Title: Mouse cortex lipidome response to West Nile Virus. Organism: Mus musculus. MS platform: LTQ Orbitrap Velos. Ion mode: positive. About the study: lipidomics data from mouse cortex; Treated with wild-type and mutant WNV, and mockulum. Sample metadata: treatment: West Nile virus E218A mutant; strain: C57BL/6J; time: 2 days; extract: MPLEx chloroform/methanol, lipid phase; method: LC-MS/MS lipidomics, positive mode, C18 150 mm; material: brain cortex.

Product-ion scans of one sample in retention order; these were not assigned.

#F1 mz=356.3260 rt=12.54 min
{"productMz": [284.281, 338.320, 311.266, 339.235, 296.143, 318.273, 292.316, 227.065, 237.177, 206.039, 222.090, 320.346, 326.277, 176.126], "i": [999, 974, 635, 632, 511, 336, 201, 177, 170, 142, 138, 132, 108, 101]}

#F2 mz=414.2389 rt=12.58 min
{"productMz": [396.231, 369.247, 336.121, 352.249, 354.199, 313.112, 351.243, 397.227, 318.257, 270.176, 325.364, 395.352, 368.353, 314.283], "i": [999, 350, 330, 295, 228, 166, 150, 135, 112, 97, 96, 95, 92, 87]}

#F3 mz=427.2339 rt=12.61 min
{"productMz": [269.087, 287.125, 128.933, 342.186, 409.211, 111.020, 141.126, 286.356, 410.353, 269.782, 382.284, 381.244, 369.154, 147.965], "i": [999, 216, 165, 144, 76, 46, 29, 23, 21, 18, 15, 13, 13, 11]}

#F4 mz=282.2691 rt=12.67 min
{"productMz": [265.198, 247.163, 264.206, 246.185, 198.191, 245.215, 184.108, 171.117, 142.074, 149.118, 226.183, 165.144, 137.165, 222.137], "i": [999, 424, 139, 71, 24, 21, 20, 20, 19, 16, 15, 14, 13, 13]}

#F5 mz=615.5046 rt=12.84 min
{"productMz": [528.280, 597.450, 510.227, 598.522, 527.295, 318.255, 300.182, 441.297, 517.408, 359.221, 401.121, 228.205, 453.180, 364.246], "i": [999, 455, 402, 211, 172, 140, 126, 125, 125, 109, 108, 107, 92, 87]}

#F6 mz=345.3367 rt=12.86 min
{"productMz": [298.210, 327.234, 246.133, 274.073, 240.237, 228.229, 235.235, 192.178, 191.080, 173.137, 232.025, 257.144, 301.988, 281.230], "i": [999, 725, 384, 242, 239, 207, 145, 142, 119, 109, 108, 92, 90, 90]}

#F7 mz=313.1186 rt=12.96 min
{"productMz": [215.057, 257.080, 159.068, 241.206, 187.063, 295.203, 205.063, 223.159, 144.999, 109.128, 296.224, 247.257, 215.804, 175.170], "i": [999, 185, 161, 73, 72, 54, 53, 32, 20, 17, 16, 16, 13, 11]}

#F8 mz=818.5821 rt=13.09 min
{"productMz": [801.534, 633.584, 175.082, 291.200, 800.536, 407.310, 733.440, 319.138, 261.061, 720.540, 349.244, 465.213, 233.168, 760.109], "i": [999, 516, 182, 146, 137, 101, 99, 84, 83, 80, 69, 68, 65, 61]}

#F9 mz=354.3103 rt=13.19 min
{"productMz": [103.074, 337.193, 318.193, 296.218, 175.131, 336.323, 319.310, 294.189, 309.219, 109.138, 310.022, 322.007, 337.794, 283.212], "i": [999, 650, 546, 493, 471, 315, 217, 212, 155, 118, 117, 115, 115, 83]}

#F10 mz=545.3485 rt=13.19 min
{"productMz": [527.328, 447.304, 483.201, 528.283, 283.156, 484.428, 499.270, 510.280, 526.273, 289.181, 184.098, 403.330, 481.414, 429.429], "i": [999, 375, 325, 199, 194, 181, 155, 143, 109, 107, 105, 102, 102, 99]}

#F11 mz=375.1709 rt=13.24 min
{"productMz": [319.109, 375.172, 263.047], "i": [999, 546, 481]}

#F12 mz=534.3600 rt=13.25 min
{"productMz": [377.178, 433.241, 376.175, 432.238, 489.303, 375.170, 534.361, 488.301, 431.230, 320.113, 321.117, 263.037, 375.268, 261.111], "i": [999, 995, 785, 500, 407, 171, 76, 70, 62, 43, 32, 25, 21, 21]}

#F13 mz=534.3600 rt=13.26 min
{"productMz": [489.287, 433.235, 488.393, 432.233, 489.900], "i": [999, 199, 187, 80, 44]}

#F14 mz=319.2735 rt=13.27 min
{"productMz": [319.274, 263.046, 302.166, 236.120, 302.247, 206.073], "i": [999, 737, 26, 18, 10, 10]}

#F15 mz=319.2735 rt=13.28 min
{"productMz": [262.990, 302.176, 264.001, 236.217, 206.137, 301.240, 303.297], "i": [999, 142, 64, 40, 26, 25, 17]}

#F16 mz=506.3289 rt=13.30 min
{"productMz": [489.342, 377.217, 408.412, 433.240, 488.068, 283.072, 322.941, 484.260, 412.938, 363.759], "i": [999, 115, 112, 87, 72, 71, 43, 43, 42, 35]}

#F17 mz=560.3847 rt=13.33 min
{"productMz": [542.543, 487.263, 515.383, 543.512, 524.768, 431.281, 551.197, 514.524, 435.743, 419.206, 488.333, 262.954, 469.381, 413.233], "i": [999, 862, 473, 259, 181, 178, 148, 147, 131, 116, 94, 92, 90, 86]}

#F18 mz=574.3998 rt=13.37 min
{"productMz": [389.342, 487.257, 529.385, 556.324, 516.373, 460.212, 557.318, 427.324, 512.428, 531.021, 514.360, 539.368, 538.320, 387.334], "i": [999, 598, 436, 411, 298, 121, 115, 115, 94, 92, 67, 66, 65, 57]}

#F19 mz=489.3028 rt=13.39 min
{"productMz": [377.178, 376.175, 321.116, 433.241, 320.112, 375.171, 319.109, 432.237, 133.085, 360.211, 200.219, 406.209, 128.952, 201.148], "i": [999, 599, 157, 153, 138, 68, 48, 37, 22, 15, 13, 13, 13, 12]}

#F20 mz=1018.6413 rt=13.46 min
{"productMz": [532.264, 531.260, 319.091, 998.474, 956.518, 97.031, 360.114, 784.198, 891.775, 963.934, 359.686, 422.263, 722.016, 727.843], "i": [999, 921, 49, 47, 46, 44, 43, 42, 41, 40, 40, 39, 39, 38]}

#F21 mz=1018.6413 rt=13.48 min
{"productMz": [531.295, 532.299, 700.089, 934.199, 1000.520, 1001.334, 758.523, 702.458, 707.544, 1005.308, 424.368, 901.610, 963.464, 671.546], "i": [999, 733, 60, 53, 49, 45, 43, 34, 29, 27, 27, 26, 26, 24]}

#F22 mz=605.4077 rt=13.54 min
{"productMz": [547.397, 546.426, 587.426, 265.331, 267.220, 531.599, 545.419, 588.407, 549.284, 409.381, 520.376, 509.100, 177.221, 510.905], "i": [999, 222, 209, 163, 142, 107, 100, 93, 57, 42, 40, 40, 39, 35]}

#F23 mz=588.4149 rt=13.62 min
{"productMz": [570.234, 571.328, 531.232, 527.286, 529.266, 525.399, 543.184, 580.063, 518.479, 447.323, 260.051, 449.208, 438.299, 552.465], "i": [999, 546, 196, 193, 161, 111, 109, 93, 89, 85, 84, 82, 80, 79]}

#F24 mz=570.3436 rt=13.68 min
{"productMz": [184.073, 185.077, 186.077, 104.107, 125.000, 552.333, 105.110], "i": [999, 339, 205, 58, 23, 18, 14]}

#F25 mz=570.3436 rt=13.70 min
{"productMz": [552.305, 183.969, 184.943, 185.935, 551.302, 385.247, 553.350, 550.381, 514.206, 525.221, 513.290], "i": [999, 627, 276, 150, 149, 46, 38, 29, 27, 16, 11]}

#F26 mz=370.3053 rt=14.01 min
{"productMz": [328.081, 290.211, 262.216, 182.117, 277.217, 327.080, 307.254, 112.076, 143.944, 230.778, 301.840, 165.121], "i": [999, 438, 305, 159, 111, 106, 88, 72, 71, 66, 60, 51]}

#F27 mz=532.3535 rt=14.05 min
{"productMz": [376.175, 432.238, 375.171, 488.300, 431.235, 320.113, 487.298, 319.109], "i": [999, 956, 516, 382, 266, 34, 32, 22]}

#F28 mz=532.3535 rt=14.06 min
{"productMz": [488.276, 432.228, 487.411, 431.210, 488.943, 376.208], "i": [999, 209, 149, 54, 34, 10]}

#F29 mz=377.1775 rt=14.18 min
{"productMz": [321.115, 377.178, 265.052, 320.112, 264.050, 263.046, 319.108, 117.070, 240.268], "i": [999, 620, 388, 347, 302, 78, 33, 29, 12]}

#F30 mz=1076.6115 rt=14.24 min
{"productMz": [568.367, 567.367, 566.478, 507.232, 1076.619, 508.174, 772.287, 771.363, 711.358, 383.133, 533.368, 716.412, 1018.487, 757.436], "i": [999, 867, 470, 340, 299, 196, 191, 145, 131, 128, 86, 85, 76, 71]}
